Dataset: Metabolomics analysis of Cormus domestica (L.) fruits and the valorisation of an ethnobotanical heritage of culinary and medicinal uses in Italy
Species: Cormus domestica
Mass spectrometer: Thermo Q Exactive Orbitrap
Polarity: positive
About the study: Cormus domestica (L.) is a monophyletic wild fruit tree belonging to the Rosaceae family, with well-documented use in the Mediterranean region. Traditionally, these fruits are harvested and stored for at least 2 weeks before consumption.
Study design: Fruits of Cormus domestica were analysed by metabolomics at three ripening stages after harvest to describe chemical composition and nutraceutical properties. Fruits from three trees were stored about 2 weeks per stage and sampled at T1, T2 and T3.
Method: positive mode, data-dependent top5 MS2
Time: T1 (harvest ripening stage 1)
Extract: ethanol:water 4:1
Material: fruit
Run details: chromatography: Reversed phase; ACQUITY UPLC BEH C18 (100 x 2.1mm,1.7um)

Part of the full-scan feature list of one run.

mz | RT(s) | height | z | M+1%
211.1329 | 392 | 8.1e5 | - | -
403.2301 | 392 | 7.7e5 | - | -
403.1941 | 392 | 5.6e5 | - | -
200.2007 | 393 | 5.9e5 | - | -
323.1464 | 394 | 6.5e6 | 1 | 16
159.0803 | 394 | 1.6e6 | - | -
381.1881 | 394 | 1.4e6 | - | -
346.2223 | 394 | 1.2e6 | - | -
302.1961 | 394 | 1.1e6 | - | -
309.1307 | 394 | 8.1e5 | - | -
383.2039 | 394 | 6.6e5 | - | -
330.2273 | 394 | 5.5e5 | - | -
295.1515 | 395 | 4.9e6 | - | -
576.4092 | 395 | 2.9e6 | - | -
307.1514 | 395 | 2.7e6 | 1 | 16
213.1458 | 395 | 2.4e6 | - | -
215.1126 | 395 | 1.8e6 | - | -
318.1910 | 395 | 1.6e6 | - | -
267.1588 | 395 | 1.1e6 | - | -
236.1675 | 395 | 1.1e6 | - | -
365.1934 | 395 | 7.7e5 | - | -
457.2406 | 395 | 5.7e5 | - | -
257.0536 | 396 | 6.2e6 | 1 | 19
239.1765 | 396 | 3.3e6 | - | -
249.1008 | 396 | 3.3e6 | - | -
254.0571 | 396 | 2.9e6 | - | -
393.1929 | 396 | 2.7e6 | - | -
401.1874 | 396 | 2.6e6 | - | -
361.2432 | 396 | 2.3e6 | - | -
247.1389 | 396 | 2.3e6 | - | -
147.1378 | 396 | 1.7e6 | - | -
83.0854 | 396 | 1.6e6 | - | -
278.0810 | 396 | 1.5e6 | - | -
249.0630 | 396 | 1.5e6 | - | -
256.0549 | 396 | 1.0e6 | - | -
277.7174 | 396 | 9.1e5 | - | -
246.0657 | 396 | 7.8e5 | - | -
70.0731 | 396 | 7.4e5 | - | -
144.1382 | 396 | 7.2e5 | - | -
127.0752 | 396 | 6.6e5 | - | -
233.1231 | 396 | 6.2e5 | - | -
452.7765 | 396 | 2.5e6 | - | -
461.7521 | 396 | 1.1e6 | - | -
360.2891 | 396 | 1.0e6 | - | -
428.7566 | 397 | 6.7e6 | 2 | 68
424.7615 | 397 | 6.7e6 | 2 | 52
429.7558 | 397 | 4.5e6 | 2 | 40
809.6224 | 397 | 4.3e6 | 1 | 60
90.5059 | 397 | 3.2e6 | - | -
99.1991 | 397 | 3.2e6 | - | -
90.5077 | 397 | 3.0e6 | - | -
88.0635 | 397 | 2.6e6 | - | -
88.0652 | 397 | 2.6e6 | - | -
427.2579 | 397 | 2.3e6 | - | -
135.1166 | 397 | 2.0e6 | - | -
830.5510 | 397 | 1.9e6 | - | -
423.2592 | 397 | 1.6e6 | - | -
419.3296 | 397 | 1.5e6 | 2 | 80
431.7827 | 397 | 1.4e6 | - | -
90.6192 | 397 | 1.4e6 | - | -
90.6174 | 397 | 1.2e6 | - | -
99.3245 | 397 | 1.2e6 | - | -
88.1751 | 397 | 1.1e6 | - | -
882.5648 | 397 | 9.8e5 | - | -
422.7622 | 397 | 9.5e5 | - | -
396.2976 | 397 | 7.5e5 | - | -
575.4325 | 398 | 3.7e6 | 2 | 88
449.7676 | 398 | 1.5e6 | 2 | 64
837.6529 | 398 | 1.4e6 | 1 | 58
430.3218 | 398 | 1.1e6 | 2 | 52
426.7713 | 398 | 8.6e5 | - | -
439.2694 | 398 | 8.3e5 | - | -
201.1483 | 398 | 8.2e5 | - | -
457.7542 | 398 | 5.7e5 | - | -
353.1452 | 399 | 2.3e6 | - | -
453.2785 | 399 | 1.0e6 | - | -
509.8855 | 400 | 3.5e6 | 2 | 56
209.1534 | 400 | 3.3e6 | - | -
299.1101 | 400 | 2.9e6 | - | -
231.1353 | 400 | 1.8e6 | - | -
191.1429 | 400 | 1.5e6 | - | -
403.2299 | 400 | 8.7e5 | - | -
277.1282 | 400 | 8.7e5 | - | -
279.1202 | 400 | 8.4e5 | - | -
340.2597 | 400 | 7.8e5 | - | -
301.1628 | 400 | 2.8e6 | - | -
520.8762 | 400 | 2.5e6 | 2 | 59
355.1725 | 400 | 1.5e6 | - | -
165.0910 | 400 | 1.0e6 | - | -
469.2767 | 400 | 7.7e5 | - | -
395.7935 | 400 | 6.1e5 | - | -
207.1353 | 401 | 5.8e6 | - | -
253.1408 | 401 | 4.3e6 | 1 | 12
167.1428 | 401 | 2.2e6 | - | -
269.1357 | 401 | 2.1e6 | - | -
185.1534 | 401 | 2.0e6 | - | -
237.1095 | 401 | 1.6e6 | - | -
213.1484 | 401 | 1.4e6 | - | -
211.0936 | 401 | 1.3e6 | - | -
162.9915 | 401 | 1.3e6 | - | -
263.1252 | 401 | 1.3e6 | - | -
197.1142 | 401 | 1.1e6 | - | -
327.1777 | 401 | 1.1e6 | - | -
321.1671 | 401 | 1.0e6 | - | -
276.2168 | 401 | 7.3e5 | - | -
351.1775 | 402 | 1.1e6 | - | -
197.0781 | 402 | 5.4e5 | - | -
129.0521 | 403 | 4.5e6 | - | -
367.1725 | 403 | 1.2e6 | - | -
140.0680 | 403 | 9.9e5 | - | -
607.2145 | 403 | 7.6e5 | - | -
368.1913 | 404 | 5.8e6 | - | -
293.1358 | 404 | 3.7e6 | 1 | 17
231.0498 | 404 | 3.3e6 | - | -
323.1463 | 404 | 3.3e6 | - | -
339.1413 | 404 | 1.8e6 | - | -
325.1620 | 404 | 1.6e6 | - | -
397.1830 | 404 | 9.7e5 | - | -
318.1910 | 404 | 6.9e5 | - | -
346.2222 | 404 | 6.6e5 | - | -
316.2118 | 404 | 6.5e5 | - | -
331.2089 | 404 | 2.3e6 | 1 | 16
381.1881 | 404 | 1.6e6 | 1 | 18
327.1412 | 405 | 6.1e6 | 1 | 16
279.1566 | 405 | 2.8e6 | - | -
365.1933 | 405 | 8.7e5 | - | -
309.2270 | 405 | 8.3e5 | - | -
350.2171 | 405 | 8.2e5 | - | -
343.1153 | 405 | 6.8e5 | - | -
322.1859 | 405 | 6.7e5 | - | -
311.1464 | 406 | 2.5e6 | 1 | 13
117.0909 | 406 | 1.4e6 | - | -
631.9748 | 406 | 1.3e6 | 2 | 68
642.9657 | 406 | 1.0e6 | - | -
421.6520 | 406 | 9.7e5 | - | -
436.3068 | 406 | 9.1e5 | - | -
337.1619 | 407 | 9.3e5 | - | -
289.1409 | 407 | 7.3e5 | - | -
487.2147 | 407 | 6.5e5 | - | -
167.1429 | 408 | 3.6e6 | - | -
185.1535 | 408 | 3.0e6 | - | -
244.2270 | 408 | 6.8e5 | - | -
230.2113 | 408 | 6.4e5 | - | -
277.1409 | 408 | 4.3e6 | 1 | 15
195.0989 | 408 | 3.4e6 | 1 | 11
155.1065 | 408 | 3.1e6 | 1 | 11
367.1361 | 408 | 2.7e6 | - | -
239.1618 | 408 | 2.4e6 | - | -
158.1538 | 408 | 2.2e6 | - | -
453.2092 | 408 | 2.1e6 | - | -
577.4183 | 408 | 1.9e6 | 2 | 61
566.4273 | 408 | 1.7e6 | 2 | 82
377.9539 | 408 | 9.3e5 | 3 | 71
392.6085 | 408 | 7.6e5 | - | -
345.1543 | 408 | 6.5e5 | - | -
300.2169 | 408 | 6.0e5 | - | -
320.2583 | 409 | 1.5e6 | - | -
255.1588 | 409 | 1.4e6 | - | -
115.0388 | 409 | 1.0e6 | - | -
173.1171 | 409 | 6.5e5 | - | -
145.0494 | 410 | 6.6e6 | - | -
295.1516 | 410 | 6.3e6 | 1 | 14
285.1309 | 410 | 6.3e5 | - | -
184.1331 | 410 | 6.1e5 | - | -
480.3028 | 411 | 6.9e6 | 2 | 56
484.2998 | 411 | 6.7e6 | 2 | 63
486.2981 | 411 | 3.1e6 | 2 | 45
509.3191 | 411 | 2.6e6 | 2 | 42
332.2583 | 411 | 2.1e6 | - | -
922.7060 | 411 | 1.4e6 | - | -
113.3346 | 411 | 1.4e6 | - | -
103.0705 | 411 | 1.3e6 | - | -
475.8715 | 411 | 1.3e6 | 2 | 56
486.8633 | 411 | 1.2e6 | 2 | 81
74.0599 | 411 | 1.1e6 | - | -
483.3125 | 411 | 1.0e6 | - | -
479.8005 | 411 | 9.5e5 | - | -
506.3108 | 412 | 2.0e6 | 2 | 56
103.0727 | 412 | 1.2e6 | - | -
241.1432 | 412 | 9.6e5 | - | -
950.7371 | 412 | 8.8e5 | 1 | 57
540.3038 | 412 | 5.9e5 | 2 | 97
219.0473 | 412 | 5.8e5 | - | -
228.2320 | 412 | 5.7e5 | - | -
327.1412 | 413 | 2.2e6 | - | -
315.1779 | 413 | 1.2e6 | - | -
543.3126 | 413 | 8.9e5 | 2 | 46
301.1644 | 413 | 7.7e5 | - | -
322.1859 | 413 | 7.6e5 | - | -
241.0291 | 413 | 6.2e5 | - | -
221.1145 | 413 | 1.2e6 | - | -
331.2170 | 413 | 7.0e5 | - | -
153.1272 | 414 | 1.9e6 | - | -
193.1195 | 415 | 2.0e6 | - | -
263.1616 | 415 | 2.0e6 | - | -
223.1690 | 415 | 1.2e6 | - | -
341.1569 | 415 | 7.1e5 | - | -
103.0752 | 415 | 6.7e5 | - | -
162.9914 | 416 | 1.2e6 | - | -
415.6485 | 416 | 1.1e6 | 3 | 77
140.0680 | 416 | 1.0e6 | - | -
622.9692 | 416 | 9.1e5 | - | -
430.6375 | 416 | 8.4e5 | - | -
422.9758 | 416 | 7.8e5 | - | -
305.1358 | 416 | 7.1e5 | - | -
179.1038 | 416 | 7.0e5 | - | -
379.1724 | 416 | 5.4e5 | - | -
225.1094 | 417 | 4.2e6 | 1 | 11
171.1377 | 417 | 1.3e6 | - | -
157.1221 | 417 | 1.1e6 | - | -
231.1588 | 417 | 7.5e5 | - | -
199.1328 | 417 | 5.8e5 | - | -
277.1409 | 417 | 2.7e6 | 1 | 14
241.1770 | 417 | 2.7e6 | - | -
181.1222 | 417 | 2.2e6 | - | -
313.1619 | 417 | 2.0e6 | 1 | 14
239.1616 | 417 | 1.5e6 | - | -
237.1476 | 417 | 1.3e6 | - | -
203.1039 | 417 | 1.2e6 | - | -
385.1829 | 418 | 2.0e6 | - | -
325.1620 | 418 | 1.3e6 | - | -
281.1724 | 418 | 9.5e5 | - | -
311.1463 | 419 | 6.6e6 | 1 | 14
369.1881 | 419 | 1.9e6 | 1 | 20
297.1672 | 419 | 1.5e6 | - | -
334.2221 | 419 | 9.5e5 | - | -
337.1619 | 419 | 9.0e5 | - | -
311.1830 | 419 | 8.8e5 | - | -
455.2250 | 419 | 5.8e5 | - | -
357.1884 | 419 | 5.3e5 | - | -
302.2323 | 420 | 5.2e5 | - | -
453.2090 | 421 | 3.5e6 | - | -
279.1565 | 421 | 2.8e6 | 1 | 14
265.1772 | 421 | 1.7e6 | - | -
274.2011 | 421 | 8.2e5 | - | -
157.0859 | 421 | 8.0e5 | - | -
355.1725 | 421 | 6.6e5 | - | -
427.2299 | 422 | 1.2e6 | - | -
169.1223 | 422 | 1.0e6 | - | -
225.1846 | 422 | 9.1e5 | - | -
1040.7449 | 422 | 4.7e6 | 1 | 65
528.8587 | 422 | 2.6e6 | 2 | 61
261.2058 | 422 | 1.9e6 | 1 | 13
390.8011 | 422 | 8.7e5 | - | -
539.8544 | 422 | 8.0e5 | 2 | 48
243.1952 | 422 | 5.4e5 | - | -
566.3627 | 422 | 5.4e5 | - | -
173.9847 | 423 | 3.7e6 | - | -
289.0956 | 423 | 2.7e6 | - | -
243.0990 | 423 | 2.7e6 | - | -
234.1695 | 423 | 1.5e6 | - | -
162.9914 | 423 | 1.4e6 | - | -
145.1221 | 423 | 1.4e6 | - | -
236.1852 | 423 | 1.0e6 | - | -
266.1960 | 423 | 9.9e5 | - | -
280.2116 | 423 | 7.6e5 | - | -
305.0679 | 423 | 6.9e5 | - | -
243.1590 | 423 | 6.0e5 | - | -
313.0621 | 423 | 5.7e5 | - | -
244.2269 | 423 | 5.7e5 | - | -
541.8407 | 423 | 5.6e5 | - | -
163.1326 | 423 | 5.4e5 | - | -
233.0910 | 424 | 1.6e6 | - | -
98.9840 | 424 | 1.5e6 | - | -
241.1770 | 425 | 4.5e6 | - | -
201.1846 | 425 | 1.2e6 | - | -
211.1090 | 425 | 1.2e6 | - | -
128.9795 | 425 | 1.1e6 | - | -
211.1329 | 425 | 5.2e5 | - | -
309.1670 | 426 | 2.1e6 | 1 | 16
299.1465 | 426 | 6.1e5 | - | -
311.1463 | 426 | 2.5e6 | - | -
177.0882 | 426 | 1.3e6 | - | -
425.2143 | 426 | 1.1e6 | - | -
265.1044 | 427 | 1.3e6 | - | -
321.1670 | 427 | 1.1e6 | - | -
369.1881 | 428 | 1.9e6 | 1 | 19
313.1619 | 428 | 1.9e6 | 1 | 16
162.9914 | 428 | 1.4e6 | - | -
211.1318 | 428 | 6.9e5 | - | -
305.1358 | 428 | 6.9e5 | - | -
263.1615 | 429 | 1.3e6 | - | -
214.0893 | 430 | 3.2e6 | 1 | 12
236.0713 | 430 | 2.7e6 | - | -
265.1408 | 430 | 2.0e6 | - | -
265.1772 | 430 | 4.4e6 | 1 | 13
244.2058 | 430 | 4.1e6 | 1 | 17
249.1478 | 430 | 9.8e5 | - | -
149.1323 | 430 | 7.1e5 | - | -
207.1741 | 430 | 6.7e5 | - | -
217.1195 | 431 | 7.7e5 | - | -
383.2037 | 432 | 1.6e6 | 1 | 18
283.1884 | 432 | 1.2e6 | - | -
305.1721 | 432 | 7.5e5 | - | -
277.1409 | 433 | 4.1e6 | 1 | 14
239.1639 | 433 | 2.6e6 | - | -
439.2300 | 433 | 1.2e6 | 1 | 20
588.4090 | 433 | 9.7e5 | 2 | 65
566.4273 | 433 | 7.2e5 | - | -
336.2894 | 433 | 6.4e5 | - | -
302.2324 | 433 | 5.9e5 | - | -
311.1829 | 434 | 1.3e6 | - | -
143.0335 | 434 | 8.6e5 | - | -
469.2405 | 434 | 7.8e5 | - | -
300.2167 | 434 | 6.1e5 | - | -
228.2320 | 434 | 5.7e5 | - | -
217.1432 | 434 | 5.1e6 | 1 | 13
203.1275 | 434 | 3.1e6 | - | -
353.1932 | 434 | 1.8e6 | - | -
115.0388 | 434 | 8.5e5 | - | -
185.1174 | 434 | 6.5e5 | - | -
349.1619 | 435 | 5.9e5 | - | -
219.0263 | 435 | 5.4e5 | - | -
401.2143 | 436 | 2.2e6 | - | -
235.1690 | 436 | 7.7e5 | - | -
288.9894 | 436 | 6.9e5 | - | -
293.1721 | 437 | 4.5e6 | 1 | 17
113.0596 | 437 | 2.8e6 | - | -
271.1902 | 437 | 1.1e6 | - | -
469.2041 | 437 | 1.0e6 | - | -
334.2737 | 438 | 3.5e6 | 1 | 22
307.1514 | 438 | 2.1e6 | 1 | 18
209.1507 | 438 | 2.1e6 | - | -
151.1479 | 438 | 8.4e5 | - | -
285.1692 | 438 | 8.2e5 | - | -
263.1252 | 438 | 7.3e5 | - | -
248.2371 | 438 | 6.2e5 | - | -
169.1585 | 438 | 6.0e5 | - | -
144.1381 | 439 | 2.9e6 | - | -
261.1459 | 439 | 2.0e6 | - | -
135.0803 | 439 | 8.8e5 | - | -
241.1407 | 439 | 3.7e6 | 1 | 13
209.1144 | 439 | 2.9e6 | 1 | 11
187.1327 | 439 | 1.9e6 | - | -
367.1724 | 439 | 1.1e6 | - | -
239.1625 | 440 | 2.3e6 | 1 | 13
513.2667 | 440 | 6.6e5 | - | -
215.1640 | 440 | 6.0e5 | - | -
201.1483 | 440 | 5.8e5 | - | -
277.1409 | 441 | 2.1e6 | - | -
214.2162 | 441 | 5.6e5 | - | -
644.9514 | 443 | 1.4e6 | 2 | 112
337.1983 | 443 | 1.3e6 | - | -
443.2249 | 443 | 1.0e6 | - | -
244.2269 | 443 | 8.4e5 | - | -
622.9695 | 443 | 7.7e5 | 2 | 88
207.1352 | 443 | 7.2e5 | - | -
195.0779 | 443 | 2.1e6 | - | -
239.1250 | 443 | 1.4e6 | - | -
173.0960 | 443 | 9.7e5 | - | -
319.1878 | 443 | 8.9e5 | - | -
297.2058 | 443 | 5.5e5 | - | -
381.1881 | 444 | 1.6e6 | 1 | 18
265.1772 | 445 | 6.3e6 | 1 | 15
389.2506 | 447 | 1.9e6 | 1 | 19
191.1640 | 447 | 5.0e6 | 1 | 13
353.1933 | 447 | 2.1e6 | 1 | 22
192.1381 | 447 | 1.5e6 | - | -
115.1116 | 447 | 9.7e5 | - | -
236.2218 | 447 | 9.5e5 | - | -
251.1251 | 448 | 3.0e6 | - | -
179.1037 | 448 | 2.1e6 | - | -
139.1116 | 448 | 1.7e6 | - | -
162.9915 | 448 | 1.3e6 | - | -
157.1222 | 448 | 1.2e6 | - | -
261.1096 | 448 | 6.9e5 | - | -
229.1432 | 448 | 6.5e5 | - | -
246.1698 | 448 | 5.7e5 | - | -
293.1358 | 449 | 1.6e6 | - | -
178.1225 | 449 | 9.1e5 | - | -
241.1773 | 449 | 8.7e5 | - | -
295.1515 | 450 | 2.2e6 | - | -
701.4935 | 450 | 2.0e6 | 2 | 77
255.1566 | 450 | 1.6e6 | - | -
179.1069 | 450 | 1.0e6 | - | -
690.5027 | 450 | 9.7e5 | 2 | 93
336.2895 | 450 | 7.6e5 | - | -
679.5115 | 451 | 1.4e6 | 2 | 72
281.1359 | 451 | 1.3e6 | - | -
365.1932 | 451 | 1.1e6 | - | -
199.1691 | 451 | 1.0e6 | - | -
341.1206 | 452 | 1.5e6 | - | -
221.1509 | 452 | 1.5e6 | - | -
275.1615 | 452 | 1.5e6 | - | -
253.1796 | 452 | 1.2e6 | - | -
229.1797 | 452 | 7.2e5 | - | -
237.1458 | 452 | 2.5e6 | - | -
223.1301 | 452 | 2.0e6 | - | -
151.1480 | 452 | 7.9e5 | - | -
193.1199 | 452 | 6.5e5 | - | -
369.1882 | 453 | 5.8e6 | 1 | 18
265.1772 | 453 | 4.1e6 | - | -
241.1407 | 453 | 2.4e6 | - | -
187.1327 | 453 | 8.5e5 | - | -
272.2582 | 453 | 7.3e5 | - | -
263.1616 | 454 | 3.1e6 | 1 | 15
199.1301 | 454 | 1.6e6 | - | -
162.9914 | 454 | 1.4e6 | - | -
385.2195 | 454 | 1.0e6 | - | -
360.2895 | 454 | 7.6e5 | - | -
